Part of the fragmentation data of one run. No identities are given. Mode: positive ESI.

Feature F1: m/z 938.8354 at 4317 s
-----
589.5992 (13.02)
591.6013 (8.47)
592.6006 (24.71)
593.6517 (20.67)
626.4608 (4.26)
627.5781 (6.22)
628.7250 (2.65)
639.6494 (11.90)
652.6683 (5.84)
653.5814 (11.21)
654.7780 (7.31)
655.6550 (9.50)
656.5859 (4.53)
680.6042 (2.45)
681.7524 (5.29)
903.6090 (2.54)
921.2579 (9.28)
921.8871 (100.00)
-----

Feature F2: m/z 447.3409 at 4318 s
-----
97.0646 (8.61)
139.0174 (4.11)
141.0909 (9.59)
179.0441 (5.87)
251.1850 (2.60)
261.0653 (4.55)
289.1779 (37.03)
307.2769 (3.12)
321.3094 (5.21)
343.0499 (3.16)
344.2785 (5.74)
351.1203 (4.74)
359.1980 (6.27)
369.3149 (7.35)
387.3262 (8.82)
389.1330 (9.45)
390.0923 (5.26)
390.9898 (16.00)
404.7125 (6.16)
405.4179 (2.46)
412.2793 (7.80)
415.2270 (5.11)
429.3395 (100.00)
431.1858 (27.56)
439.4321 (10.67)
-----

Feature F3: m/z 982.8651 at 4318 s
-----
93.0687 (18.19)
95.0844 (75.78)
97.1000 (25.24)
107.0841 (21.31)
109.0998 (52.20)
111.1154 (13.87)
121.0996 (46.63)
123.1152 (35.30)
133.0994 (11.99)
135.1149 (34.59)
137.1306 (13.81)
149.1303 (21.81)
151.1460 (10.93)
161.1303 (9.34)
163.1459 (12.93)
247.2388 (10.04)
263.2331 (23.60)
265.2490 (25.73)
347.3257 (11.51)
599.4938 (19.48)
601.5106 (67.77)
603.5260 (18.41)
627.5226 (13.78)
629.5406 (22.22)
655.5569 (19.60)
657.5714 (22.52)
683.5875 (100.00)
685.6028 (92.24)
-----

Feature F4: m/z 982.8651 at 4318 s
-----
574.5624 (8.22)
575.5890 (4.87)
599.6241 (8.33)
601.5967 (30.20)
603.6613 (6.43)
627.5439 (7.08)
629.8522 (8.94)
631.6201 (3.87)
634.7134 (3.16)
655.6182 (13.54)
657.8221 (8.87)
659.8154 (5.33)
680.6880 (3.63)
683.6523 (36.60)
685.5946 (35.47)
688.1227 (3.61)
922.9990 (3.86)
923.9960 (6.08)
924.9530 (3.57)
925.9120 (6.99)
926.8596 (8.84)
942.8894 (3.09)
946.9681 (3.70)
947.9092 (10.89)
950.9666 (3.96)
964.1323 (12.67)
965.2583 (30.71)
966.0034 (100.00)
-----

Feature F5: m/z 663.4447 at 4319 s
-----
197.1449 (3.88)
224.9415 (2.58)
311.3680 (2.68)
325.2522 (3.24)
343.2690 (2.79)
397.3976 (2.48)
425.3166 (7.01)
521.3799 (3.26)
551.3520 (6.50)
552.2753 (2.89)
607.4637 (100.00)
608.2365 (3.48)
618.4708 (5.25)
625.8433 (3.26)
627.5208 (2.52)
644.8121 (4.57)
645.7006 (4.89)
646.3647 (9.55)
-----

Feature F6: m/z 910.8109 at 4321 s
-----
183.9877 (2.38)
313.2240 (3.38)
499.5618 (2.81)
565.5801 (100.00)
571.6115 (2.09)
589.7323 (4.28)
598.4720 (4.77)
599.6068 (10.14)
600.6298 (2.54)
601.5895 (9.77)
602.7816 (2.63)
605.7234 (3.65)
606.7997 (3.18)
609.5432 (4.02)
623.5112 (4.55)
625.5815 (56.66)
626.6112 (33.52)
627.6414 (34.22)
628.7552 (25.80)
629.6703 (16.19)
630.6871 (5.28)
633.5288 (2.61)
637.7167 (6.54)
653.6486 (29.85)
654.6774 (9.05)
729.1312 (2.55)
853.1183 (3.36)
893.8749 (39.26)
-----

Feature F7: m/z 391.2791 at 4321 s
-----
209.1044 (40.65)
229.1024 (100.00)
331.3875 (56.21)
333.2687 (71.88)
373.1550 (85.31)
378.2842 (60.39)
-----

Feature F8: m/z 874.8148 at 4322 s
-----
95.0844 (5.66)
109.0997 (3.92)
124.9983 (3.10)
135.1154 (2.73)
184.0705 (100.00)
185.0740 (20.18)
186.0744 (6.42)
263.2328 (2.57)
265.2485 (2.40)
575.4953 (16.94)
577.5106 (12.16)
601.5115 (8.89)
603.5240 (4.75)
-----

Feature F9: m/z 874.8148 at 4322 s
-----
257.1025 (10.21)
311.2697 (12.07)
430.3481 (25.71)
464.2265 (14.60)
490.2560 (15.54)
507.5997 (17.89)
525.2681 (21.01)
530.0758 (30.44)
547.5851 (28.61)
574.4599 (29.40)
575.7070 (23.02)
577.8511 (42.30)
602.2913 (40.42)
603.9669 (18.72)
605.7969 (53.83)
633.5040 (38.77)
656.7437 (16.99)
677.6086 (45.44)
764.3694 (12.64)
783.8331 (18.73)
815.7828 (100.00)
817.2758 (34.84)
842.7527 (16.66)
846.9412 (18.54)
847.7129 (33.29)
858.2299 (13.73)
866.0269 (44.58)
872.7506 (10.96)
-----

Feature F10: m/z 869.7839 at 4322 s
-----
95.0844 (11.87)
97.0999 (6.63)
105.0686 (4.46)
109.0998 (8.54)
119.0839 (6.68)
121.0996 (6.86)
123.1154 (5.73)
133.0993 (9.25)
145.0989 (4.43)
147.1149 (4.47)
175.1452 (4.82)
184.0707 (33.15)
189.1609 (8.15)
203.1765 (33.47)
217.1921 (22.96)
231.2077 (5.90)
239.2340 (4.19)
287.2692 (6.75)
297.2538 (23.28)
313.2699 (10.42)
315.2638 (100.00)
371.2898 (10.76)
537.5166 (20.84)
539.5096 (3.83)
553.4901 (3.97)
613.5474 (14.87)
627.5251 (10.00)
869.7768 (12.16)
-----

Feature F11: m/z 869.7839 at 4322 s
-----
297.2277 (4.62)
315.2626 (15.37)
371.3521 (5.87)
535.5934 (2.07)
537.5801 (100.00)
539.4758 (2.53)
563.6141 (3.49)
587.6575 (2.52)
599.5540 (4.40)
601.6827 (6.05)
613.5927 (79.39)
627.6046 (22.24)
629.5982 (32.81)
641.6285 (5.89)
851.9437 (19.43)
-----

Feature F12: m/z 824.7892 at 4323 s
-----
184.0902 (13.42)
381.3200 (3.89)
405.4329 (5.54)
537.5779 (8.01)
538.6749 (4.06)
550.4414 (8.84)
551.6230 (100.00)
566.9202 (3.40)
578.6561 (7.92)
579.6970 (4.20)
591.7127 (3.16)
617.6538 (3.28)
628.0432 (3.07)
638.4768 (3.94)
639.8597 (6.34)
644.8798 (3.94)
683.7234 (3.70)
745.4519 (4.71)
764.8950 (3.70)
765.7517 (25.98)
766.8495 (6.62)
769.7783 (3.81)
779.6226 (3.25)
789.4237 (3.88)
792.1942 (4.35)
798.0648 (6.48)
806.7157 (20.17)
807.8904 (19.18)
-----

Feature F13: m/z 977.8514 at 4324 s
-----
438.4420 (26.31)
441.2220 (75.36)
549.5686 (35.52)
574.5723 (49.84)
576.5937 (23.77)
602.0938 (19.94)
657.5120 (17.43)
667.7471 (15.63)
671.7332 (50.60)
694.7478 (21.17)
695.4404 (32.18)
720.8048 (53.21)
721.6329 (100.00)
737.9152 (13.71)
739.8970 (16.63)
779.1891 (25.58)
795.2632 (18.31)
818.6946 (23.33)
850.8534 (20.77)
865.6451 (16.47)
884.8522 (20.02)
917.8264 (44.80)
918.9872 (28.51)
934.4711 (24.37)
935.0808 (15.59)
958.8889 (52.70)
959.9589 (21.67)
960.6705 (31.05)
-----

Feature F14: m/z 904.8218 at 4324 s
-----
93.0685 (3.74)
95.0844 (31.52)
97.1000 (15.09)
109.0998 (24.08)
111.1155 (7.84)
121.0996 (12.26)
123.1152 (13.39)
135.1151 (10.76)
137.1306 (7.15)
149.1301 (7.67)
151.1459 (5.38)
184.0706 (29.35)
239.2331 (7.28)
247.2388 (6.27)
265.2488 (18.64)
267.2640 (6.34)
293.2796 (5.15)
313.2696 (9.17)
339.2836 (6.76)
341.3010 (8.61)
575.4950 (11.82)
577.5103 (29.42)
579.5270 (20.43)
603.5253 (83.20)
605.5415 (100.00)
607.5566 (24.27)
631.5566 (44.80)
633.5716 (9.23)
-----

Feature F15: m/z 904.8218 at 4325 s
-----
549.4923 (3.30)
575.5737 (13.28)
577.6302 (35.08)
579.5428 (14.73)
603.5635 (63.28)
604.6832 (3.16)
605.5890 (100.00)
607.6620 (25.90)
631.6036 (34.86)
633.6641 (8.25)
661.7303 (2.52)
845.6984 (8.09)
869.7859 (4.31)
887.8243 (17.10)
-----

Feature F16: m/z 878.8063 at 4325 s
-----
95.0844 (18.21)
97.0999 (10.28)
109.0997 (12.84)
111.1153 (6.41)
121.0996 (6.44)
123.1152 (6.40)
135.1148 (3.90)
137.1306 (4.33)
146.9796 (4.34)
149.1304 (3.51)
184.0706 (100.00)
239.2333 (7.85)
247.2375 (2.98)
265.2491 (10.18)
267.2652 (3.45)
313.2681 (3.03)
341.3023 (3.97)
549.4819 (4.97)
551.4956 (8.48)
577.5106 (56.30)
578.5181 (4.76)
579.5256 (62.01)
604.5284 (3.07)
605.5413 (60.94)
607.5596 (6.84)
633.5735 (2.59)
819.6121 (4.66)
878.7947 (2.69)
-----

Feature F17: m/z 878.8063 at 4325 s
-----
184.0755 (20.29)
359.2253 (4.60)
515.4681 (12.46)
535.6335 (3.29)
551.7034 (17.60)
562.7040 (24.27)
565.7010 (14.62)
577.8138 (17.92)
578.5852 (8.63)
579.6786 (16.35)
580.6200 (22.14)
581.6549 (15.33)
605.7819 (64.95)
607.9951 (18.28)
611.7170 (7.81)
613.7747 (9.16)
622.5510 (6.74)
623.6863 (19.44)
638.7101 (16.39)
654.5192 (10.11)
723.7509 (8.84)
768.8478 (8.32)
793.1790 (6.65)
817.8617 (14.09)
819.6272 (100.00)
842.8118 (16.98)
850.8917 (6.08)
861.8339 (25.98)
-----

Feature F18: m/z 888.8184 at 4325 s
-----
93.0680 (8.06)
116.1322 (7.04)
184.0705 (100.00)
219.1161 (8.37)
343.9021 (9.70)
462.5129 (8.75)
589.5065 (18.42)
616.3167 (7.57)
-----

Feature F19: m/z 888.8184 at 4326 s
-----
184.0780 (18.01)
194.9303 (14.22)
437.2379 (26.01)
547.5253 (19.77)
557.9050 (18.53)
563.6551 (39.76)
585.7622 (20.24)
590.4539 (15.75)
604.6351 (47.41)
605.7795 (65.41)
608.9701 (36.08)
623.7786 (14.27)
631.5001 (48.31)
633.6343 (100.00)
636.6041 (15.74)
651.6211 (22.88)
699.6071 (22.07)
701.5420 (26.56)
763.5360 (66.16)
787.9756 (16.95)
815.3713 (35.74)
828.7620 (35.42)
830.9298 (17.50)
835.0477 (27.24)
860.0072 (18.93)
870.8870 (86.71)
871.7990 (17.96)
886.3854 (23.78)
-----

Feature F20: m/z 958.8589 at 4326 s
-----
95.0844 (100.00)
96.0875 (23.13)
97.0999 (43.04)
109.0998 (70.65)
111.1156 (20.79)
121.0997 (50.29)
123.1153 (36.08)
135.1150 (43.33)
184.0711 (21.30)
265.2511 (19.10)
602.5120 (20.68)
603.5238 (27.17)
605.5364 (21.70)
606.5430 (20.15)
607.5478 (21.25)
630.5458 (27.47)
631.5499 (38.50)
632.5553 (22.24)
633.5607 (30.96)
634.5726 (20.08)
635.5773 (29.69)
656.5594 (33.37)
657.5631 (48.07)
658.5739 (50.34)
659.5809 (83.89)
660.5892 (37.16)
661.5961 (46.34)
685.5945 (34.06)
-----

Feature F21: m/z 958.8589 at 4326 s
-----
574.6447 (5.16)
575.6398 (5.39)
576.5675 (4.10)
602.6169 (5.54)
603.6105 (7.57)
605.6212 (5.91)
606.6826 (8.20)
607.7726 (6.08)
629.7506 (3.74)
630.7704 (8.54)
631.6404 (13.28)
632.7378 (4.18)
633.5735 (4.63)
634.7183 (5.10)
635.6093 (6.11)
656.5925 (12.81)
657.6176 (15.41)
658.6802 (16.99)
659.7383 (20.37)
660.7555 (6.74)
661.6459 (10.80)
684.9368 (10.21)
685.7461 (6.92)
687.9237 (4.03)
923.8894 (12.07)
941.0858 (11.36)
941.9348 (100.00)
958.8701 (15.04)
-----

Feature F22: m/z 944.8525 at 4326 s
-----
93.0688 (20.10)
95.0845 (100.00)
97.1001 (49.61)
107.0843 (16.61)
109.0999 (66.89)
111.0793 (5.83)
111.1156 (25.39)
121.0997 (50.34)
123.1153 (30.59)
135.1151 (44.75)
137.1307 (12.90)
149.1305 (23.60)
151.1462 (10.42)
153.1249 (5.23)
163.1461 (9.41)
165.1618 (7.90)
177.1615 (5.21)
247.2388 (12.16)
265.2491 (20.69)
279.2643 (7.85)
293.2796 (8.89)
307.2953 (5.55)
339.2856 (6.31)
589.5109 (6.81)
603.5257 (10.63)
617.5425 (19.30)
631.5577 (16.59)
645.5731 (44.38)
-----

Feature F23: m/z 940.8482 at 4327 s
-----
564.6401 (2.38)
590.5296 (3.36)
591.6678 (7.07)
592.5732 (8.33)
593.6160 (5.80)
613.6165 (6.15)
639.6699 (2.22)
640.6043 (5.33)
641.6963 (4.26)
655.6434 (4.00)
656.6393 (4.50)
659.7574 (6.34)
684.8458 (2.09)
921.8839 (3.45)
923.0332 (12.37)
923.8754 (100.00)
924.6208 (2.27)
-----

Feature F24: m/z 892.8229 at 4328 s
-----
95.0844 (48.49)
97.0999 (25.34)
109.0998 (38.72)
111.1153 (14.70)
121.0996 (6.83)
123.1153 (22.72)
135.1150 (9.64)
137.1307 (10.28)
184.0709 (12.62)
239.2343 (9.67)
265.2494 (9.90)
311.2331 (14.76)
565.5034 (8.45)
566.5140 (15.47)
577.5093 (14.16)
578.5140 (27.91)
579.5255 (18.23)
580.5292 (38.33)
591.5244 (45.65)
592.5287 (100.00)
593.5421 (31.47)
594.5442 (69.97)
605.5422 (29.05)
606.5438 (62.65)
608.5530 (7.48)
619.5573 (33.13)
620.5602 (86.18)
634.5693 (6.74)
-----

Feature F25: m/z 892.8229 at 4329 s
-----
311.2390 (31.41)
339.3177 (7.71)
408.3665 (8.85)
538.6534 (7.99)
560.6802 (13.70)
565.6665 (100.00)
566.8856 (10.69)
578.5819 (7.92)
589.4478 (6.92)
591.6244 (8.52)
592.8332 (19.58)
593.5203 (11.11)
605.7106 (8.30)
606.7552 (13.86)
608.6300 (9.78)
609.5491 (34.20)
611.8102 (37.57)
612.8927 (12.32)
614.5635 (6.80)
620.6941 (8.69)
635.6240 (18.21)
636.6512 (36.91)
637.7039 (20.57)
641.2018 (8.09)
823.7329 (8.15)
832.6520 (13.75)
834.8993 (7.40)
855.8469 (10.39)
-----

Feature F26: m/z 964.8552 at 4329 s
-----
312.3382 (65.11)
313.2820 (21.02)
575.5668 (26.04)
595.7448 (15.18)
608.2190 (14.03)
623.5397 (15.78)
627.2077 (25.74)
628.6852 (17.17)
655.6964 (13.74)
656.8098 (27.56)
678.0477 (13.97)
678.6713 (15.92)
679.7047 (63.25)
680.7887 (100.00)
681.7939 (23.35)
683.6469 (14.98)
781.9910 (25.21)
825.8680 (20.28)
890.0669 (14.44)
895.0046 (17.56)
903.9092 (13.64)
904.8585 (16.20)
907.7842 (18.37)
929.1179 (47.93)
937.2611 (22.69)
946.0865 (69.43)
947.0470 (69.64)
947.9526 (57.20)
-----

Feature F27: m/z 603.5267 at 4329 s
-----
93.0688 (21.22)
95.0845 (95.56)
97.0639 (3.69)
97.1001 (51.81)
99.0796 (3.54)
107.0844 (21.34)
109.0999 (64.55)
111.0792 (5.20)
111.1156 (26.42)
113.0949 (3.27)
121.0997 (65.28)
123.1154 (30.96)
125.1310 (3.51)
127.1103 (3.81)
135.1151 (57.42)
137.1308 (11.69)
139.1098 (5.33)
149.1306 (33.15)
151.1462 (10.13)
153.1253 (8.63)
163.1462 (14.69)
165.1616 (10.44)
167.1409 (3.82)
177.1614 (5.33)
205.1919 (3.23)
247.2388 (26.00)
265.2491 (48.95)
603.5256 (100.00)
-----

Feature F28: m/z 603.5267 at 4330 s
-----
135.0018 (8.11)
149.1592 (3.69)
151.1049 (2.70)
163.0949 (2.91)
165.1688 (3.29)
177.2032 (2.44)
191.1822 (2.58)
247.2246 (21.80)
263.2915 (3.29)
265.2396 (100.00)
291.3133 (2.42)
293.1807 (2.26)
321.3389 (19.88)
323.3321 (2.51)
339.3097 (9.46)
347.2369 (3.23)
529.5732 (18.04)
547.4821 (3.22)
-----

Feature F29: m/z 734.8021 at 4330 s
-----
153.1477 (2.33)
169.0529 (2.07)
183.1924 (2.08)
183.9909 (52.15)
185.0394 (4.00)
483.4520 (2.63)
551.5500 (2.49)
593.5892 (2.21)
620.8517 (2.91)
673.5222 (2.05)
674.5845 (2.39)
675.5723 (3.41)
676.5793 (2.94)
677.6415 (3.02)
699.6182 (2.83)
716.7389 (19.24)
717.8439 (100.00)
718.6428 (3.54)
-----

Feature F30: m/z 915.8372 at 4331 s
-----
90.1211 (8.82)
158.1557 (7.83)
184.0708 (100.00)
185.0743 (10.46)
199.8553 (8.38)
200.1122 (7.98)
224.8835 (7.09)
227.8440 (7.81)
248.9931 (7.05)
281.1067 (7.77)
313.9213 (9.15)
366.0850 (8.06)
537.3666 (8.78)
554.6485 (8.38)
846.6559 (7.78)
885.8454 (7.78)
-----

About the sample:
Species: Homo sapiens
MS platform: LTQ Orbitrap Velos
Preparation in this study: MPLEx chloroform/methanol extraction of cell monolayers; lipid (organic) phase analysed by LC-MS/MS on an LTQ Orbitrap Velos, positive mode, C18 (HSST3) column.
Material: cultured lung cells, lipid extract
Time: 7 h
Treatment: pandemic H1N1 influenza virus (Cal04)
Strain: Calu-3
Method: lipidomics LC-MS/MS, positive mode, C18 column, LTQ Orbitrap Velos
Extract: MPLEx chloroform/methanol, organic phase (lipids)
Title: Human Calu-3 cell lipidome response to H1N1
